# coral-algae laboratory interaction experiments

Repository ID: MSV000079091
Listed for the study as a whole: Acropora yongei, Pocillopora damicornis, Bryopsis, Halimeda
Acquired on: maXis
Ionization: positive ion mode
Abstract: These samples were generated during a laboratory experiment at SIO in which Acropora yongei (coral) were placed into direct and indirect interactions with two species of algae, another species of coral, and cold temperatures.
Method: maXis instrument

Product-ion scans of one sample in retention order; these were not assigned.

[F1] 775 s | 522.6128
<mz>520.792 520.599 520.580 520.347 512.612 507.422 487.292 481.962 459.361 436.656 408.190 389.243 370.359 294.183 272.846 270.321 267.171 256.261 244.294 230.924 229.226 226.958 223.118 194.195 182.096 144.981 132.993 130.010</mz>
<rel_int>43 80 100 30 27 27 26 43 36 39 27 35 26 33 33 40 30 29 33 30 32 43 40 28 29 38 31 32</rel_int>

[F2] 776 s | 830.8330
<mz>827.755 793.560 759.528 693.778 665.228 556.882 547.454 546.831 524.647 523.664 493.916 492.737 465.527 445.390 430.970 430.933 420.933 418.994 376.356 362.927 356.942 351.248 307.148 242.929 226.950 198.959 163.111 158.973</mz>
<rel_int>25 29 24 24 24 28 28 29 25 40 25 26 34 26 24 38 38 28 47 100 27 24 29 24 58 25 34 23</rel_int>

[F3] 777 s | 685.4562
<mz>685.446 683.428 682.755 678.823 652.763 646.914 620.326 597.178 465.259 429.373 399.289 389.250 381.281 362.939 346.020 312.892 287.186 281.921 276.939 271.159 265.961 251.112 242.931 226.952 182.837 158.963 132.067 111.843</mz>
<rel_int>100 22 13 16 15 13 13 13 16 14 18 13 13 12 16 16 13 14 18 15 14 14 19 24 13 16 25 13</rel_int>

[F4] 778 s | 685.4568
<mz>683.603 683.414 683.342 682.740 669.624 655.178 617.537 615.656 593.841 570.879 465.183 424.867 417.335 401.339 383.129 368.911 366.935 366.890 312.292 279.078 226.949 222.113 219.130 208.942 158.972 158.954 129.987 122.092</mz>
<rel_int>21 30 25 21 23 23 22 20 32 22 21 20 22 26 20 22 21 22 21 20 100 28 24 30 40 20 35 27</rel_int>

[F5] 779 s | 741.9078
<mz>740.393 739.755 738.539 738.458 694.678 602.194 488.865 474.409 473.090 449.891 439.168 406.942 402.028 390.256 382.316 366.901 362.908 333.957 315.904 271.141 268.024 267.965 265.963 226.987 226.953 221.116 158.969 129.984</mz>
<rel_int>17 19 17 18 22 17 19 18 16 27 21 21 17 20 17 22 17 24 27 16 20 24 100 19 50 18 16 17</rel_int>

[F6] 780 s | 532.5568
<mz>530.510 530.420 530.375 529.398 529.275 472.433 432.929 432.408 430.904 418.250 405.256 381.197 373.965 366.908 362.941 298.929 275.242 270.984 266.311 258.936 242.249 226.953 168.989 158.969 157.140 148.984 135.054 106.954</mz>
<rel_int>23 35 27 35 26 22 24 24 37 22 26 23 27 33 25 25 23 26 29 28 22 100 20 21 29 21 26 24</rel_int>

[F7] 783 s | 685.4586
<mz>683.656 683.430 682.715 682.424 625.707 618.457 555.865 513.225 508.932 473.917 452.409 430.939 414.923 398.878 383.117 382.142 366.929 362.937 346.862 327.091 298.287 289.152 255.286 228.958 227.953 226.953 189.167 158.961</mz>
<rel_int>34 100 30 29 34 30 31 45 37 33 28 28 42 33 37 35 41 41 36 36 30 28 30 41 32 66 40 76</rel_int>

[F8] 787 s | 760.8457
<mz>613.278 570.972 567.310 562.802 534.292 509.158 504.016 488.882 459.896 422.891 422.859 420.893 368.122 362.934 354.895 353.878 352.901 341.023 294.932 286.916 284.901 276.951 254.760 226.955 216.926 197.983 158.959 124.926</mz>
<rel_int>19 15 15 14 16 14 14 24 14 20 16 53 17 22 29 17 37 15 14 20 16 19 15 100 26 14 36 14</rel_int>

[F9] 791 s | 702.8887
<mz>592.831 566.884 498.893 430.910 363.927 362.982 362.924 294.940 228.951 227.959 226.951 158.965</mz>
<rel_int>3 3 5 19 4 3 24 14 3 3 100 19</rel_int>

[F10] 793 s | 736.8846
<mz>706.805 702.851 643.386 634.846 612.278 607.241 582.814 576.791 567.882 566.866 469.892 430.977 430.917 394.261 381.285 380.368 362.945 362.928 347.244 310.910 299.752 266.812 242.939 227.942 226.949 207.989 158.961 122.929</mz>
<rel_int>22 27 24 24 22 23 26 24 23 24 25 24 55 25 26 29 58 43 22 34 29 25 25 26 100 28 26 23</rel_int>

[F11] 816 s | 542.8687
<mz>498.819 494.384 494.287 480.489 466.812 452.163 442.491 433.485 430.801 428.854 424.967 424.484 410.840 393.144 392.841 384.177 377.467 376.295 371.788 368.900 363.801 363.232 350.867 332.865 320.967 299.373 170.969 150.965</mz>
<rel_int>53 50 48 41 45 48 55 49 41 40 43 51 100 48 69 48 82 45 46 50 41 41 45 60 56 42 40 45</rel_int>

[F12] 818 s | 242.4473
<mz>234.952 233.911 225.107 221.927 212.918 203.912 199.920 198.929 197.940 186.921 185.924 185.905 182.937 182.009 180.959 173.931 172.938 171.964 171.922 162.939 157.926 153.921 144.000 140.965 140.915 139.043 136.934 110.075</mz>
<rel_int>34 26 27 27 29 23 22 20 20 33 19 100 31 22 28 26 19 19 21 19 27 25 23 21 23 19 20 26</rel_int>

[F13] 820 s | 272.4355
<mz>270.914 269.922 262.930 261.926 260.918 252.953 250.886 243.916 242.932 242.895 240.904 234.952 230.931 226.903 222.893 219.914 216.942 215.943 214.911 213.902 198.929 185.900 176.919 158.931 145.927 145.016 140.915 129.889</mz>
<rel_int>21 25 21 21 37 20 19 19 21 19 21 92 19 23 21 20 43 22 55 20 100 20 19 31 19 20 20 20</rel_int>

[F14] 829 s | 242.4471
<mz>239.936 236.934 230.916 221.930 212.924 209.920 203.917 198.924 196.901 195.924 194.907 191.939 185.909 183.948 180.920 180.008 178.921 177.920 177.899 176.900 175.931 173.912 170.941 165.922 158.926 138.968 116.928 97.991</mz>
<rel_int>42 41 39 100 95 44 50 50 45 40 50 42 53 40 73 39 39 46 40 63 40 40 45 39 50 76 50 52</rel_int>

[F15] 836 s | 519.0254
<mz>498.998 498.504 489.500 480.483 470.326 459.187 455.815 451.974 447.844 442.504 442.474 439.813 433.475 433.318 428.867 424.479 424.452 422.812 417.388 405.989 395.925 392.845 389.844 388.463 384.816 381.823 377.463 234.921</mz>
<rel_int>60 68 79 100 54 55 60 62 49 82 56 49 51 52 51 76 55 49 55 54 56 51 49 54 67 54 56 50</rel_int>
